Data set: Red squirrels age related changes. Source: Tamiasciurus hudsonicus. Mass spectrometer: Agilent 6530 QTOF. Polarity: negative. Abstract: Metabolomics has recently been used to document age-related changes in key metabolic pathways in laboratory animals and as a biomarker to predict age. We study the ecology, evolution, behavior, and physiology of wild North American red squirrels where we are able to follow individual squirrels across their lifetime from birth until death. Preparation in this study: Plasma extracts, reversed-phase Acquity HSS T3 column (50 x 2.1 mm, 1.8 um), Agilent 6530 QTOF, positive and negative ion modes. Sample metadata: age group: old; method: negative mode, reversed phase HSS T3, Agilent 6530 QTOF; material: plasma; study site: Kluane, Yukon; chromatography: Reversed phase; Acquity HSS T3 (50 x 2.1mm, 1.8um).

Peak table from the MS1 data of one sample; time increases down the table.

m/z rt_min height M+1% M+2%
503.257 20.97 1.4e3 - -
329.233 20.98 5.3e3 22 -
289.123 20.98 1.5e3 - -
136.893 20.99 1.5e3 - -
131.945 21.00 2.2e3 - -
425.197 21.00 1.7e3 - -
483.262 21.00 1.4e3 - -
357.264 21.01 3.1e3 30 -
425.201 21.01 1.9e3 - -
145.928 21.01 1.3e3 - -
241.181 21.02 7.3e3 18 -
313.182 21.02 3.3e3 - -
377.270 21.02 1.4e3 - -
453.285 21.03 6.0e3 32 -
465.323 21.03 2.9e3 46 -
443.257 21.03 1.7e3 - -
289.124 21.03 1.4e3 - -
313.236 21.04 4.4e3 23 -
134.864 21.04 1.7e3 - -
373.221 21.04 1.4e3 - -
523.326 21.07 1.6e3 38 -
315.250 21.07 1.5e3 - -
102.956 21.07 2.4e3 - -
242.945 21.07 2.3e3 - -
301.157 21.08 2.0e3 - -
243.195 21.08 1.3e3 - -
513.294 21.09 1.3e3 - -
473.276 21.11 3.3e3 31 -
173.926 21.11 1.9e3 - -
376.226 21.12 8.6e3 - -
379.249 21.12 7.9e3 22 -
144.923 21.12 5.5e3 - -
377.257 21.12 2.5e3 - -
913.477 21.12 2.3e3 49 -
293.210 21.12 1.3e3 - -
465.288 21.12 5.1e3 32 -
455.255 21.12 3.8e3 30 -
663.372 21.13 1.6e3 59 -
623.344 21.14 1.3e3 - -
467.231 21.15 1.9e3 - -
435.218 21.17 1.3e3 - -
250.145 21.22 7.2e3 20 -
317.212 21.22 2.4e3 24 -
297.206 21.22 1.7e3 - -
477.321 21.24 3.9e3 42 -
595.383 21.24 3.8e3 37 -
467.292 21.25 1.6e3 - -
305.180 21.26 3.1e3 - -
379.249 21.26 1.6e3 - -
593.369 21.27 6.0e3 35 -
313.238 21.27 2.8e3 - -
376.220 21.27 2.2e3 - -
609.364 21.27 2.1e3 - -
458.311 21.27 1.8e3 - -
241.180 21.28 1.9e3 - -
114.056 21.28 1.6e3 - -
584.357 21.28 1.5e3 38 -
351.231 21.29 6.4e3 21 39
697.381 21.29 3.1e3 40 -
307.188 21.30 3.2e3 - -
383.240 21.30 2.7e3 - -
333.207 21.30 2.5e3 - -
160.842 21.30 1.9e3 - -
229.181 21.31 4.4e3 14 -
297.156 21.33 1.4e3 - -
364.226 21.33 1.4e3 - -
639.470 21.33 1.4e3 39 -
455.251 21.34 1.3e3 38 -
288.620 21.35 3.9e3 - -
425.247 21.35 2.6e3 - -
509.276 21.35 1.7e3 38 -
415.316 21.35 1.5e3 28 -
269.212 21.36 6.3e3 20 -
265.293 21.36 1.4e3 - -
509.280 21.37 1.7e3 38 -
427.253 21.37 1.6e3 - -
162.839 21.37 1.6e3 - -
457.259 21.37 1.3e3 - -
329.233 21.38 1.4e3 - -
221.946 21.39 1.5e3 - -
487.276 21.39 1.4e3 - -
140.986 21.40 1.5e3 - -
512.300 21.41 5.9e3 32 9
333.136 21.41 2.3e3 - -
197.154 21.41 1.6e3 - -
315.250 21.41 1.5e3 23 -
502.273 21.41 1.4e3 - -
267.147 21.42 3.2e3 - -
536.301 21.42 1.8e3 - -
311.221 21.43 1.5e3 - -
337.229 21.44 1.4e3 - -
269.212 21.45 7.0e3 20 -
242.944 21.45 2.1e3 - -
661.356 21.45 1.4e3 31 -
471.243 21.46 3.0e3 - -
339.215 21.46 2.0e3 - -
335.223 21.46 1.8e3 - -
297.234 21.46 1.7e3 - -
625.359 21.47 5.5e3 38 15
449.327 21.47 5.2e3 34 -
319.228 21.47 2.9e3 - -
399.239 21.47 1.4e3 - -
102.954 21.48 2.2e3 - -
118.927 21.48 1.3e3 - -
501.302 21.49 2.0e3 - -
355.247 21.51 2.2e3 - -
205.840 21.51 1.3e3 - -
359.224 21.52 2.9e3 - -
637.359 21.52 1.9e3 34 -
511.289 21.52 1.4e3 - -
451.306 21.53 3.5e3 36 -
553.319 21.53 3.5e3 42 -
387.239 21.53 2.8e3 23 -
283.228 21.53 2.5e3 27 -
469.364 21.54 5.2e3 37 -
647.381 21.54 2.3e3 40 -
543.295 21.54 2.2e3 38 56
299.222 21.54 2.1e3 28 -
276.160 21.55 3.1e3 - -
315.198 21.56 7.8e3 - -
775.389 21.56 2.5e3 50 -
269.212 21.57 5.3e3 22 -
180.973 21.57 2.2e3 - -
410.194 21.57 1.5e3 52 -
247.083 21.57 1.4e3 - -
461.276 21.57 1.4e3 - -
243.197 21.59 7.6e3 19 -
331.204 21.59 7.4e3 22 39
477.321 21.59 4.5e3 32 -
467.296 21.59 3.5e3 38 -
353.187 21.59 3.3e3 - -
395.157 21.59 2.3e3 - -
420.094 21.59 1.7e3 46 61
414.128 21.59 1.6e3 - -
421.175 21.59 1.4e3 - -
378.151 21.60 1.8e3 - -
405.263 21.61 2.5e3 28 42
132.940 21.61 1.8e3 - -
523.327 21.63 4.4e3 44 -
173.926 21.63 2.5e3 - -
164.926 21.63 2.0e3 - -
129.936 21.64 2.1e3 - -
580.286 21.65 4.5e3 28 -
648.273 21.65 1.3e3 - -
515.313 21.66 6.0e3 37 40
484.307 21.67 2.6e3 - -
569.149 21.67 1.3e3 - -
475.290 21.68 2.8e3 - -
586.315 21.68 2.3e3 33 -
649.395 21.68 1.7e3 41 -
339.212 21.68 1.4e3 - -
431.281 21.70 5.9e3 26 -
432.283 21.70 1.6e3 - -
437.290 21.71 7.1e3 29 -
552.287 21.71 3.0e3 - -
401.193 21.71 2.9e3 - -
395.175 21.71 2.7e3 - -
298.156 21.71 2.2e3 - -
394.148 21.71 2.1e3 - -
391.164 21.71 2.0e3 28 -
347.204 21.71 1.9e3 - -
317.213 21.71 1.8e3 - -
667.414 21.71 1.6e3 - -
554.286 21.71 1.4e3 - -
199.170 21.71 1.4e3 - -
436.092 21.71 1.4e3 - -
269.212 21.72 3.1e3 23 -
335.221 21.72 2.2e3 - -
545.240 21.72 1.6e3 36 -
828.538 21.72 1.6e3 64 -
315.237 21.72 1.6e3 - -
498.265 21.72 1.4e3 - -
345.133 21.72 2.5e3 22 -
717.532 21.72 1.3e3 69 -
369.239 21.72 1.3e3 - -
481.282 21.73 3.3e3 - -
699.447 21.73 2.7e3 - -
621.473 21.73 1.8e3 39 -
535.329 21.73 1.6e3 - -
447.311 21.74 4.3e3 31 -
136.892 21.74 2.0e3 - -
482.294 21.74 1.8e3 - -
474.263 21.75 4.8e3 - -
223.170 21.75 3.4e3 - -
611.378 21.75 1.6e3 42 -
515.308 21.75 1.5e3 - -
378.270 21.76 2.0e3 - -
132.941 21.77 1.9e3 - -
299.223 21.77 6.4e3 19 -
407.280 21.77 4.3e3 28 -
528.287 21.77 2.5e3 - -
132.937 21.77 1.7e3 - -
248.961 21.78 2.0e3 - -
146.925 21.78 1.4e3 - -
433.303 21.79 1.4e3 - -
321.241 21.80 3.7e3 - -
427.263 21.81 8.2e3 29 40
437.291 21.81 5.8e3 29 13
449.248 21.81 2.5e3 - -
431.313 21.82 4.2e3 32 -
505.317 21.82 3.9e3 34 -
396.222 21.82 1.8e3 - -
689.536 21.82 1.3e3 - -
495.291 21.82 2.5e3 - -
479.327 21.82 2.2e3 - -
436.201 21.82 1.9e3 - -
757.492 21.82 1.6e3 - -
478.169 21.82 1.5e3 - -
423.191 21.82 1.3e3 - -
377.190 21.83 4.9e3 - -
446.229 21.83 4.8e3 26 -
335.216 21.83 3.9e3 19 -
402.151 21.83 3.0e3 - -
433.220 21.83 2.8e3 - -
576.289 21.83 2.2e3 43 -
381.255 21.83 2.1e3 - -
623.380 21.83 2.1e3 - -
380.171 21.83 2.0e3 - -
295.158 21.83 1.7e3 - -
654.305 21.83 1.5e3 - -
198.932 21.83 1.4e3 - -
514.222 21.83 1.3e3 - -
335.145 21.84 8.2e3 25 -
257.130 21.84 7.0e3 - -
399.348 21.84 6.0e3 31 -
489.315 21.84 5.7e3 36 -
455.278 21.84 5.5e3 - -
329.127 21.84 5.2e3 - -
465.320 21.84 4.8e3 - -
343.229 21.84 4.1e3 28 -
403.138 21.84 3.4e3 - -
551.294 21.84 3.3e3 - -
293.246 21.84 3.1e3 - -
550.310 21.84 3.0e3 - -
325.117 21.84 3.0e3 - -
311.213 21.84 2.8e3 - -
557.310 21.84 2.5e3 - -
358.058 21.84 1.8e3 - -
655.441 21.84 1.8e3 - -
373.216 21.84 1.8e3 - -
321.075 21.84 1.7e3 - -
360.015 21.84 1.7e3 - -
519.399 21.84 1.7e3 46 -
98.939 21.84 1.7e3 - -
619.284 21.84 1.6e3 - -
637.466 21.84 1.6e3 - -
393.104 21.84 1.6e3 - -
705.459 21.84 1.5e3 - -
619.494 21.84 1.5e3 - -
215.032 21.84 1.4e3 - -
625.296 21.84 1.4e3 - -
531.442 21.84 1.3e3 - -
471.124 21.84 1.3e3 - -
134.893 21.85 4.1e3 - -
259.125 21.85 2.5e3 - -
356.061 21.85 2.4e3 - -
347.102 21.85 2.1e3 - -
643.489 21.85 2.0e3 45 -
487.295 21.85 1.8e3 - -
362.008 21.85 1.8e3 - -
369.233 21.85 1.7e3 - -
836.541 21.85 1.7e3 52 48
716.487 21.86 5.1e3 44 -
331.216 21.86 3.1e3 - -
419.163 21.86 2.5e3 - -
895.554 21.86 2.2e3 - -
502.288 21.86 2.1e3 - -
381.260 21.86 2.1e3 - -
784.472 21.86 1.6e3 - -
630.303 21.87 8.2e3 39 -
397.177 21.87 5.7e3 28 -
328.100 21.87 5.2e3 - -
429.194 21.87 4.8e3 - -
498.266 21.87 3.9e3 - -
419.300 21.87 3.8e3 26 -
331.211 21.87 3.2e3 29 -
878.523 21.87 3.1e3 51 -
620.276 21.87 2.9e3 - -
409.272 21.87 2.6e3 - -
359.115 21.87 2.5e3 - -
698.290 21.87 2.0e3 33 -
611.375 21.87 1.8e3 39 -
327.042 21.87 1.5e3 - -
634.250 21.87 2.4e3 - -
516.290 21.87 2.4e3 - -
648.263 21.87 1.9e3 50 -
497.291 21.87 1.5e3 - -
814.558 21.88 4.4e3 - -
243.196 21.88 3.5e3 - -
285.242 21.88 3.1e3 19 -
433.221 21.88 2.2e3 - -
449.153 21.89 2.2e3 - -
279.164 21.89 1.6e3 - -
858.520 21.90 2.3e3 53 25
807.507 21.90 2.2e3 56 -
422.109 21.90 1.9e3 38 66
739.415 21.90 1.8e3 - -
517.116 21.91 3.0e3 - -
462.179 21.91 1.7e3 - -
743.273 21.91 1.6e3 44 -
237.185 21.91 1.4e3 - -
838.334 21.92 4.7e3 - -
542.036 21.92 4.2e3 - -
845.375 21.92 4.0e3 - -
475.133 21.92 3.9e3 35 -
197.807 21.92 3.6e3 - -
835.349 21.92 3.5e3 72 56
153.868 21.92 3.2e3 - -
503.075 21.92 3.0e3 - -
195.810 21.92 3.0e3 - -
494.111 21.92 3.0e3 - -
503.143 21.92 2.7e3 - -
534.096 21.92 2.6e3 - -
536.088 21.92 2.2e3 - -
852.466 21.92 2.0e3 70 -
840.345 21.92 1.9e3 - -
155.865 21.92 1.5e3 - -
913.364 21.92 1.4e3 57 -
857.335 21.92 1.4e3 - -
379.370 21.92 1.4e3 - -
513.176 21.92 6.0e3 32 -
531.134 21.92 4.3e3 42 22
507.149 21.92 4.1e3 33 -
697.431 21.92 3.2e3 46 20
417.174 21.92 3.0e3 - -
525.132 21.92 2.1e3 27 50
440.195 21.92 1.8e3 - -
493.132 21.92 1.3e3 - -
765.412 21.92 1.3e3 - -
727.446 21.93 4.9e3 40 -
492.147 21.93 2.5e3 - -
790.559 21.93 2.0e3 - -
575.148 21.93 1.8e3 - -
938.506 21.93 1.8e3 56 -
624.264 21.93 1.4e3 62 -
271.227 21.94 6.8e3 17 -
506.129 21.94 4.2e3 - -
305.247 21.94 3.4e3 - -
450.266 21.94 3.0e3 - -
581.163 21.94 2.0e3 - -
373.239 21.94 1.9e3 - -
610.248 21.94 1.7e3 46 -
749.428 21.94 1.7e3 - -
842.554 21.94 1.7e3 58 -
385.218 21.94 1.5e3 - -
771.410 21.94 1.4e3 - -
155.108 21.94 1.4e3 - -
928.481 21.94 1.3e3 - -
405.264 21.94 1.3e3 - -
606.303 21.95 4.3e3 - -
369.217 21.95 3.8e3 24 -
401.253 21.95 1.8e3 - -
371.221 21.96 3.2e3 26 -
467.299 21.96 2.3e3 - -
293.213 21.96 1.5e3 - -
465.281 21.97 3.5e3 - -
269.212 21.97 3.0e3 - -
497.295 21.97 2.4e3 - -
596.280 21.97 1.7e3 - -
433.295 21.97 4.8e3 30 -
487.305 21.97 4.5e3 31 -
479.337 21.97 3.9e3 - -
132.941 21.97 1.7e3 - -
896.532 21.99 3.9e3 54 -
816.573 21.99 2.5e3 51 -
321.242 21.99 2.1e3 26 -
622.291 22.00 7.3e3 35 45
700.306 22.00 6.8e3 31 -
690.279 22.00 2.5e3 32 45
768.292 22.00 2.2e3 - -
317.137 22.00 1.9e3 - -
762.276 22.00 1.6e3 43 -
758.267 22.00 1.3e3 - -
504.310 22.01 8.1e3 31 -
636.262 22.01 8.1e3 45 16
650.278 22.01 7.6e3 46 16
694.288 22.01 3.3e3 45 -
712.263 22.01 1.8e3 37 59
385.238 22.02 2.7e3 31 -
880.569 22.02 1.9e3 - -
165.894 22.02 1.3e3 - -
836.543 22.02 1.3e3 65 46
173.926 22.02 4.9e3 - -
129.937 22.02 4.2e3 - -
257.210 22.02 2.1e3 - -
134.864 22.02 1.7e3 - -
317.215 22.03 6.1e3 24 20
378.267 22.03 5.1e3 - -
337.238 22.03 4.3e3 27 -
379.265 22.03 2.4e3 - -
899.586 22.03 2.3e3 53 -
279.231 22.03 2.3e3 - -
179.056 22.03 2.0e3 - -
389.246 22.03 1.4e3 - -
283.233 22.03 1.4e3 - -
217.952 22.03 1.4e3 - -
656.318 22.04 7.7e3 37 9
314.119 22.04 7.2e3 27 -
119.036 22.04 7.2e3 8 -
594.304 22.04 4.6e3 - -
